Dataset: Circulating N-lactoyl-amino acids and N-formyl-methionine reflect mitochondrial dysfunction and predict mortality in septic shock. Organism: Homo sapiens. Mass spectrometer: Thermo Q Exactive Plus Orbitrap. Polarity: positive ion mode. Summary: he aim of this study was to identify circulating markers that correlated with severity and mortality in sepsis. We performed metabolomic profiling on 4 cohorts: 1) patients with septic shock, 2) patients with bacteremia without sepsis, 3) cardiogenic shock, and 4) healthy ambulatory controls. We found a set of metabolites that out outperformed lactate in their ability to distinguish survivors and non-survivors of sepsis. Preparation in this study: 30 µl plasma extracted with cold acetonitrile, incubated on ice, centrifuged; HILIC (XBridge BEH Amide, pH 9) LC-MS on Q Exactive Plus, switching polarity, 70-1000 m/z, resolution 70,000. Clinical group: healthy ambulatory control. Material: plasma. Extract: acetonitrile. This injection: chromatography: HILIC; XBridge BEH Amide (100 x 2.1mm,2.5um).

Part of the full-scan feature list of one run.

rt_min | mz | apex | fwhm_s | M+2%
3.03 | 227.029 | 3.9e4 | 7 | -
3.03 | 312.126 | 3.2e4 | 14 | -
3.05 | 118.065 | 2.0e5 | 7 | -
3.05 | 136.062 | 1.4e5 | 14 | -
3.05 | 174.998 | 1.1e5 | 15 | -
3.07 | 145.076 | 9.8e4 | 12 | -
3.07 | 309.007 | 3.5e4 | 18 | -
3.07 | 605.237 | 3.0e4 | 34 | -
3.09 | 146.060 | 4.2e5 | 6 | -
3.09 | 515.262 | 2.4e5 | 6 | -
3.09 | 104.992 | 1.6e5 | 16 | -
3.09 | 125.071 | 1.3e5 | 41 | -
3.09 | 245.186 | 7.9e4 | 21 | -
3.09 | 317.056 | 7.1e4 | 33 | -
3.09 | 210.053 | 3.4e4 | 6 | -
3.09 | 199.001 | 3.3e4 | 28 | -
3.09 | 665.244 | 3.2e4 | 10 | -
3.11 | 175.002 | 8.4e5 | 7 | 6
3.11 | 174.102 | 2.5e5 | 7 | -
3.11 | 80.948 | 2.4e5 | 17 | -
3.11 | 235.108 | 2.0e5 | 6 | -
3.11 | 181.010 | 1.6e5 | 5 | -
3.11 | 200.054 | 1.3e5 | 5 | -
3.11 | 308.183 | 9.7e4 | 9 | -
3.11 | 286.188 | 8.2e4 | 7 | -
3.11 | 420.239 | 5.9e4 | 6 | -
3.11 | 526.264 | 5.9e4 | 16 | -
3.11 | 160.025 | 5.3e4 | 6 | -
3.11 | 218.081 | 5.1e4 | 7 | -
3.11 | 88.022 | 3.5e4 | 25 | -
3.11 | 120.056 | 3.3e4 | 48 | -
3.11 | 155.081 | 2.9e4 | 10 | -
3.13 | 295.066 | 3.6e5 | 6 | -
3.13 | 493.280 | 1.9e5 | 7 | 9
3.13 | 286.185 | 7.9e4 | 11 | -
3.13 | 281.988 | 6.3e4 | 6 | -
3.13 | 245.129 | 3.9e4 | 7 | -
3.13 | 96.056 | 3.0e4 | 16 | -
3.15 | 180.065 | 3.3e5 | 22 | -
3.15 | 105.034 | 3.0e5 | 23 | -
